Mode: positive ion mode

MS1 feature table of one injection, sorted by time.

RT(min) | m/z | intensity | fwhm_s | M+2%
16.73 | 541.452 | 1.5e2 | 11 | -
16.73 | 560.492 | 1.3e2 | 4 | -
16.73 | 639.567 | 1.2e2 | 4 | -
16.73 | 439.395 | 1.1e2 | 12 | -
16.73 | 714.597 | 1.0e2 | 4 | -
16.73 | 417.321 | 6.8e1 | 4 | -
16.73 | 412.375 | 4.1e1 | 4 | -
16.73 | 383.327 | 3.5e1 | 8 | -
16.74 | 590.547 | 1.7e2 | 6 | -
16.74 | 654.576 | 1.2e2 | 4 | -
16.74 | 644.524 | 1.1e2 | 6 | -
16.74 | 380.327 | 9.7e1 | 12 | -
16.74 | 486.402 | 8.6e1 | 7 | -
16.74 | 422.366 | 7.9e1 | 26 | -
16.74 | 354.290 | 7.0e1 | 18 | -
16.74 | 497.385 | 6.3e1 | 8 | -
16.74 | 416.308 | 4.4e1 | 6 | -
16.75 | 632.583 | 1.7e2 | 7 | -
16.75 | 556.460 | 1.6e2 | 9 | -
16.75 | 588.521 | 1.5e2 | 3 | -
16.75 | 625.542 | 1.5e2 | 6 | -
16.75 | 598.519 | 1.4e2 | 4 | -
16.75 | 746.588 | 1.0e2 | 7 | -
16.75 | 678.655 | 1.0e2 | 3 | -
16.75 | 683.587 | 9.8e1 | 6 | -
16.75 | 671.577 | 9.0e1 | 6 | -
16.75 | 448.374 | 8.9e1 | 8 | -
16.75 | 488.399 | 8.4e1 | 8 | -
16.75 | 745.598 | 7.8e1 | 14 | -
16.75 | 462.393 | 7.7e1 | 6 | -
16.75 | 725.623 | 7.3e1 | 9 | -
16.75 | 785.634 | 4.1e1 | 7 | -
16.76 | 650.634 | 1.3e2 | 4 | -
16.76 | 492.433 | 1.3e2 | 12 | -
16.76 | 514.428 | 8.9e1 | 9 | -
16.76 | 273.170 | 8.1e1 | 14 | -
16.76 | 710.608 | 7.9e1 | 4 | -
16.76 | 664.664 | 7.6e1 | 3 | -
16.76 | 740.647 | 6.8e1 | 9 | -
16.76 | 355.296 | 6.0e1 | 10 | -
